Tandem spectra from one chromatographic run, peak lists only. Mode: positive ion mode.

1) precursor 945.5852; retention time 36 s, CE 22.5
Mz=415.2554 I=78, Mz=441.2690 I=100, Mz=767.4733 I=67, Mz=854.5367 I=74, Mz=855.5298 I=65, Mz=872.5453 I=66, Mz=898.5551 I=79, Mz=899.5505 I=62, Mz=942.5855 I=77, Mz=943.5800 I=72

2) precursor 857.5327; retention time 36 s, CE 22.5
Mz=414.2704 I=60, Mz=415.2522 I=91, Mz=441.2687 I=100, Mz=459.2841 I=65, Mz=485.2964 I=75, Mz=723.4435 I=70, Mz=767.4728 I=76, Mz=810.5082 I=64, Mz=828.5191 I=72, Mz=855.5266 I=73

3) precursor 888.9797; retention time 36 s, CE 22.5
Mz=415.2558 I=96, Mz=441.2693 I=100, Mz=547.3389 I=65, Mz=591.3661 I=79, Mz=634.4005 I=81, Mz=635.3964 I=76, Mz=766.4882 I=67, Mz=767.4762 I=69, Mz=828.5220 I=67, Mz=855.5212 I=70

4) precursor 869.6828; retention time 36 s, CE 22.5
Mz=441.2719 I=100, Mz=503.3101 I=78, Mz=635.3875 I=82, Mz=679.4161 I=93, Mz=740.4631 I=77, Mz=784.4899 I=91, Mz=810.5099 I=72, Mz=811.5016 I=79, Mz=828.5143 I=96, Mz=855.5284 I=85

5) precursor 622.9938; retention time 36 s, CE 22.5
Mz=415.2518 I=92, Mz=441.2714 I=63, Mz=458.2944 I=20, Mz=459.2786 I=100, Mz=476.3087 I=17, Mz=503.3085 I=70, Mz=547.3358 I=72, Mz=564.3615 I=25, Mz=591.3621 I=55, Mz=608.3914 I=26

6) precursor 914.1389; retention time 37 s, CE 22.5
Mz=415.2562 I=97, Mz=441.2691 I=100, Mz=485.2994 I=76, Mz=503.3096 I=92, Mz=546.3507 I=88, Mz=547.3366 I=81, Mz=678.4256 I=82, Mz=811.4966 I=78, Mz=854.5253 I=77, Mz=872.5404 I=92

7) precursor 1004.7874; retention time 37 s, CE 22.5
Mz=415.2555 I=77, Mz=441.2708 I=100, Mz=485.2979 I=86, Mz=502.3244 I=65, Mz=634.4057 I=68, Mz=784.4929 I=64, Mz=872.5425 I=62, Mz=898.5557 I=76, Mz=987.6110 I=58, Mz=1004.7917 I=56

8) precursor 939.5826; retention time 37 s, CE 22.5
Mz=415.2545 I=72, Mz=441.2702 I=100, Mz=459.2846 I=84, Mz=485.2977 I=59, Mz=591.3634 I=53, Mz=635.3992 I=62, Mz=646.0359 I=61, Mz=767.4752 I=69, Mz=855.5221 I=77, Mz=916.5717 I=57

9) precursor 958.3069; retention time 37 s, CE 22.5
Mz=414.2684 I=58, Mz=441.2712 I=100, Mz=459.2828 I=49, Mz=503.3063 I=88, Mz=547.3372 I=60, Mz=678.4211 I=56, Mz=722.4578 I=96, Mz=766.4803 I=57, Mz=855.5248 I=54, Mz=916.5710 I=97

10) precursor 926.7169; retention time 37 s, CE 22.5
Mz=414.2670 I=64, Mz=441.2726 I=64, Mz=485.2947 I=57, Mz=502.3183 I=56, Mz=529.3211 I=100, Mz=591.3666 I=64, Mz=828.5258 I=51, Mz=899.5533 I=58, Mz=916.5606 I=64, Mz=926.7272 I=64

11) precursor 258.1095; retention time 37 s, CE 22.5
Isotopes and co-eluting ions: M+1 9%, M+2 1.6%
Mz=104.1068 I=100, Mz=258.1095 I=52

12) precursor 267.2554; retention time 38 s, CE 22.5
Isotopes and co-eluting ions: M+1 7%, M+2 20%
Mz=116.1434 I=100, Mz=130.1589 I=5

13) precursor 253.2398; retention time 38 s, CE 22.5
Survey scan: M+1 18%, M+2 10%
Mz=102.1278 I=15, Mz=116.1434 I=100

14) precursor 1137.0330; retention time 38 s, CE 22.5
Mz=409.5697 I=50, Mz=413.8052 I=62, Mz=588.3576 I=63, Mz=743.6863 I=76, Mz=766.4788 I=74, Mz=986.6239 I=79, Mz=987.6059 I=100, Mz=1004.6255 I=89, Mz=1119.6625 I=68

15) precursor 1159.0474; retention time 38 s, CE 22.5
Mz=529.3220 I=91, Mz=573.3501 I=85, Mz=1075.6656 I=100

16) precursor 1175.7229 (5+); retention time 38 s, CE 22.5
Mz=485.6432 I=53, Mz=524.5109 I=60, Mz=1536.2758 I=71, Mz=2123.8374 I=81, Mz=3746.8047 I=100

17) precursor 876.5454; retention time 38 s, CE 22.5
Mz=434.0786 I=85, Mz=441.2677 I=92, Mz=509.8857 I=100, Mz=533.7391 I=98

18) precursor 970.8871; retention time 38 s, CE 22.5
Mz=557.0459 I=75, Mz=948.5412 I=87, Mz=963.1285 I=100

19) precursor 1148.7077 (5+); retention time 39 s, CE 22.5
Mz=494.3565 I=56, Mz=587.0827 I=72, Mz=912.5024 I=73, Mz=1008.2711 I=70, Mz=1092.7975 I=70, Mz=5391.8857 I=100

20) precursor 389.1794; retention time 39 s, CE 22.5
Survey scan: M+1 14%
Mz=96.9219 I=6, Mz=104.1070 I=28, Mz=212.9738 I=4, Mz=214.0061 I=23, Mz=258.1097 I=100, Mz=270.9337 I=5, Mz=271.9359 I=5, Mz=271.9644 I=55, Mz=272.9677 I=11, Mz=273.9627 I=21

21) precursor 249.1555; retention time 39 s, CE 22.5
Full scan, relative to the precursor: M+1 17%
Mz=118.0862 I=100, Mz=132.0767 I=4, Mz=191.0403 I=41, Mz=212.9746 I=6

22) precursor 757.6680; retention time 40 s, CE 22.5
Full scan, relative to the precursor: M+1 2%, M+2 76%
Mz=89.0598 I=15, Mz=133.0858 I=12, Mz=177.1118 I=5, Mz=256.8229 I=5, Mz=374.7329 I=5, Mz=486.6580 I=8, Mz=488.6553 I=57, Mz=490.6523 I=100, Mz=546.6130 I=4

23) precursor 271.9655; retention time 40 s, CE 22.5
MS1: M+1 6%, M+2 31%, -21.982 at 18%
Mz=214.0062 I=100, Mz=271.9646 I=28

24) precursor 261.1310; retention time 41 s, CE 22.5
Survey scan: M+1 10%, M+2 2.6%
Mz=80.9479 I=2, Mz=82.9449 I=6, Mz=135.0027 I=5, Mz=142.9006 I=1, Mz=164.9301 I=3, Mz=198.9747 I=1, Mz=199.9774 I=1, Mz=200.1384 I=2, Mz=220.0192 I=1, Mz=261.1306 I=100

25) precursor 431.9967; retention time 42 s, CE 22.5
Mz=80.9478 I=7, Mz=104.1070 I=6, Mz=258.1100 I=5, Mz=280.0909 I=5, Mz=296.0657 I=15, Mz=374.0365 I=100

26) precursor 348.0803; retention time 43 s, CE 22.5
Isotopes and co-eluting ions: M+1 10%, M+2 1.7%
Mz=104.1069 I=16, Mz=198.9741 I=5, Mz=221.0184 I=21, Mz=280.0918 I=100

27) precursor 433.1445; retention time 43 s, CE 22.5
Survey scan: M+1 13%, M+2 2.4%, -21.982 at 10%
Mz=104.1069 I=22, Mz=112.8956 I=26, Mz=176.0401 I=8, Mz=198.9741 I=6, Mz=221.0185 I=15, Mz=280.0917 I=100, Mz=318.8023 I=7, Mz=374.0363 I=6, Mz=375.0392 I=23, Mz=433.1443 I=10

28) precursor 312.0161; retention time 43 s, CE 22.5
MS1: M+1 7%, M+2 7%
Mz=134.0187 I=6, Mz=164.9299 I=26, Mz=176.0085 I=27, Mz=176.0407 I=100, Mz=176.0651 I=56, Mz=185.9592 I=5, Mz=214.0061 I=8

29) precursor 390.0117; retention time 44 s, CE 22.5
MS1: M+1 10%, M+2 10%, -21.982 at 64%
Mz=112.8958 I=3, Mz=134.0188 I=1, Mz=180.0042 I=1, Mz=185.9596 I=7, Mz=214.0062 I=4, Mz=264.0819 I=9, Mz=271.9640 I=9, Mz=273.9615 I=4, Mz=322.0408 I=3, Mz=390.0105 I=100

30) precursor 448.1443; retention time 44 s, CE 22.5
Mz=106.9506 I=22, Mz=112.8957 I=17, Mz=176.0085 I=19, Mz=176.0410 I=37, Mz=176.0647 I=25, Mz=242.9259 I=18, Mz=271.9648 I=15, Mz=280.0919 I=41, Mz=374.0366 I=100, Mz=390.0105 I=93

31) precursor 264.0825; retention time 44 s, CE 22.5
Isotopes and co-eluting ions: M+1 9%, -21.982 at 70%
Mz=112.8957 I=12, Mz=134.0187 I=16, Mz=164.9300 I=25, Mz=168.9641 I=4, Mz=196.8780 I=5, Mz=206.0553 I=15, Mz=222.8885 I=3, Mz=228.0376 I=7, Mz=246.0710 I=15, Mz=264.0816 I=100

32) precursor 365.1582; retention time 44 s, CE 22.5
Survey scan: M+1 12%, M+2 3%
Mz=112.8958 I=14, Mz=158.9640 I=4, Mz=180.9042 I=6, Mz=196.8779 I=3, Mz=229.9801 I=9, Mz=260.8439 I=14, Mz=281.0952 I=6, Mz=297.0695 I=12, Mz=297.9682 I=5, Mz=365.1569 I=100

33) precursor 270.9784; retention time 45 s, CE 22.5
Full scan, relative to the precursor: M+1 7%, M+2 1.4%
Mz=135.0027 I=100, Mz=202.8858 I=13

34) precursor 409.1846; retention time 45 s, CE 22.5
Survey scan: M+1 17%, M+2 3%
Mz=77.9221 I=1, Mz=146.9153 I=1, Mz=196.8777 I=1, Mz=278.8163 I=2, Mz=294.7914 I=2, Mz=409.1831 I=100

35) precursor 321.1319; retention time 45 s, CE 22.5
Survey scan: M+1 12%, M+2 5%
Mz=116.8911 I=1, Mz=151.9034 I=1, Mz=164.9301 I=7, Mz=174.8943 I=1, Mz=184.8710 I=1, Mz=185.9598 I=1, Mz=252.9654 I=2, Mz=266.8772 I=2, Mz=284.8872 I=2, Mz=321.1306 I=100

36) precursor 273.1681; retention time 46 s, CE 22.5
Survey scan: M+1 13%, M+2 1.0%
Mz=164.9301 I=1, Mz=273.1669 I=100

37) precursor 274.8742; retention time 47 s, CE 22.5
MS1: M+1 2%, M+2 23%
Mz=100.0758 I=4, Mz=102.0914 I=7, Mz=122.9244 I=100, Mz=168.9633 I=6, Mz=207.0145 I=8, Mz=213.1597 I=4, Mz=228.0373 I=5

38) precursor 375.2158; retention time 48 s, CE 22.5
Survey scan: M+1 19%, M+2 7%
Mz=51.0195 I=2, Mz=112.8957 I=3, Mz=130.0406 I=2, Mz=181.1069 I=3, Mz=196.8777 I=6, Mz=199.1073 I=3, Mz=222.9890 I=4, Mz=260.8447 I=3, Mz=320.8081 I=4, Mz=375.2147 I=100

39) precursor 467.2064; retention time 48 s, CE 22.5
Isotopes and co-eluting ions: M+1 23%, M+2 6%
Mz=51.9095 I=2, Mz=51.9117 I=4, Mz=193.0140 I=1, Mz=230.7438 I=1, Mz=236.9367 I=1, Mz=310.1294 I=1, Mz=427.1942 I=1, Mz=467.2041 I=100

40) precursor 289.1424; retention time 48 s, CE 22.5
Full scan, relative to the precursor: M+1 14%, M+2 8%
Mz=102.0912 I=2, Mz=212.0998 I=1, Mz=289.1404 I=100

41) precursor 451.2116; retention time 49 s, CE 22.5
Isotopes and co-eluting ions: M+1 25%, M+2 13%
Mz=76.0322 I=2, Mz=192.9962 I=2, Mz=230.2178 I=2, Mz=411.2343 I=2, Mz=451.2092 I=100

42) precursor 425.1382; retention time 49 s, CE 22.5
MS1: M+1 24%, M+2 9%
Mz=54.9991 I=4, Mz=61.0622 I=5, Mz=108.0758 I=6, Mz=121.9519 I=5, Mz=139.1696 I=6, Mz=425.1360 I=100

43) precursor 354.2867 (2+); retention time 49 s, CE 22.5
Mz=103.0753 I=100, Mz=175.1329 I=14

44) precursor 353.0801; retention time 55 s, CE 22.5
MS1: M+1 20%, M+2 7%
Mz=67.0256 I=18, Mz=94.8591 I=19, Mz=102.0585 I=20, Mz=196.8792 I=32, Mz=254.7491 I=20, Mz=300.7309 I=21, Mz=300.9984 I=19, Mz=306.8710 I=21, Mz=353.0788 I=100

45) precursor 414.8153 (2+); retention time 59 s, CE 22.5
Mz=91.2366 I=14, Mz=174.8958 I=100, Mz=196.8776 I=39, Mz=267.1230 I=41, Mz=285.1337 I=91, Mz=286.1356 I=20, Mz=298.8256 I=28, Mz=316.8354 I=46, Mz=323.1847 I=19, Mz=341.1959 I=41

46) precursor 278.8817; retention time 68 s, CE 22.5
Mz=57.0702 I=5, Mz=149.0234 I=100, Mz=180.9038 I=9

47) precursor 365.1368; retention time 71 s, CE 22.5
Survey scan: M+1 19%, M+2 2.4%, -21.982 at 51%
Mz=52.0015 I=2, Mz=88.1117 I=3, Mz=134.8878 I=2, Mz=171.0238 I=2, Mz=267.0374 I=3, Mz=365.1340 I=100

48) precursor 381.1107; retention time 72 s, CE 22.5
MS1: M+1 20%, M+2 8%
Mz=69.9117 I=10, Mz=102.1278 I=100, Mz=248.1843 I=12, Mz=251.0497 I=11, Mz=283.0121 I=16

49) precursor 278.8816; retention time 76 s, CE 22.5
Mz=57.0702 I=5, Mz=149.0234 I=100, Mz=180.9039 I=8

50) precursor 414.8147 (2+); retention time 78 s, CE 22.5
Mz=88.1122 I=30, Mz=91.2327 I=12, Mz=95.4583 I=6, Mz=102.1280 I=6, Mz=174.8960 I=100, Mz=180.9036 I=9, Mz=196.8786 I=39, Mz=256.8908 I=7, Mz=298.8260 I=42, Mz=316.8370 I=52

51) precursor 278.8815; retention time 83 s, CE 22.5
Mz=57.0702 I=15, Mz=149.0234 I=100, Mz=180.9039 I=6

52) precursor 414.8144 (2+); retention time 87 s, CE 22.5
Mz=88.1120 I=33, Mz=91.2345 I=22, Mz=102.1279 I=9, Mz=174.8959 I=100, Mz=180.9045 I=12, Mz=196.8780 I=34, Mz=256.8902 I=8, Mz=274.9007 I=7, Mz=298.8268 I=31, Mz=316.8362 I=31

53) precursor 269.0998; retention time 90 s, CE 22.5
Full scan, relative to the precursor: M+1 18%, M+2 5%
Mz=116.1433 I=29, Mz=124.8879 I=1, Mz=173.9521 I=1, Mz=251.2020 I=1, Mz=269.0991 I=100

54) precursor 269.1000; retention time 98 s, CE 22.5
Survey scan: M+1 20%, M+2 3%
Mz=116.1434 I=26, Mz=125.0597 I=1, Mz=251.1999 I=1, Mz=269.0992 I=100

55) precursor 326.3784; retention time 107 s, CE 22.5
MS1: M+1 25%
Mz=59.0494 I=2, Mz=98.9842 I=28, Mz=134.0377 I=1, Mz=174.9920 I=17, Mz=230.2930 I=2, Mz=251.0003 I=3, Mz=292.0911 I=1, Mz=300.2223 I=1, Mz=308.2951 I=1, Mz=326.3777 I=100

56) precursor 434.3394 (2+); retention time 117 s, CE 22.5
Mz=86.0962 I=3, Mz=91.2334 I=5, Mz=124.9994 I=2, Mz=272.2100 I=2, Mz=290.2205 I=3, Mz=294.8446 I=3, Mz=344.0016 I=2, Mz=374.8105 I=6, Mz=392.8242 I=2, Mz=434.3391 I=100

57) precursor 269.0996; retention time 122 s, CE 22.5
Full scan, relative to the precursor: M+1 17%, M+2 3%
Mz=62.0309 I=1, Mz=70.9832 I=1, Mz=76.8845 I=1, Mz=116.1434 I=20, Mz=134.9206 I=1, Mz=228.2322 I=1, Mz=269.0992 I=100

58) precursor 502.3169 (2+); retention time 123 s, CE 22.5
Mz=88.1121 I=6, Mz=91.2350 I=6, Mz=133.1011 I=100, Mz=149.0961 I=23, Mz=153.0910 I=6, Mz=171.1017 I=22, Mz=189.1119 I=31, Mz=337.2006 I=7, Mz=459.2458 I=9

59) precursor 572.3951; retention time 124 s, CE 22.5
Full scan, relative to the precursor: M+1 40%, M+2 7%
Mz=88.1121 I=100, Mz=376.8487 I=15

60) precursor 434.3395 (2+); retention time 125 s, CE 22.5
Mz=91.2313 I=2, Mz=91.2360 I=4, Mz=111.5283 I=3, Mz=124.9998 I=3, Mz=267.0724 I=2, Mz=312.8560 I=3, Mz=347.7420 I=3, Mz=434.3387 I=100, Mz=555.9642 I=3, Mz=589.3873 I=3

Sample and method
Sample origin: Homo sapiens
Acquired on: Thermo Q Exactive Orbitrap
Study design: Monophasic lipid extraction was characterised in HepG2 cancer cells. Cells were treated with a desaturase inhibitor for 24 h and compared with untreated controls to see changes in lipid families.
Material: HepG2 cells
Treatment: untreated control
Time: 24 h
Strain: HepG2
Method: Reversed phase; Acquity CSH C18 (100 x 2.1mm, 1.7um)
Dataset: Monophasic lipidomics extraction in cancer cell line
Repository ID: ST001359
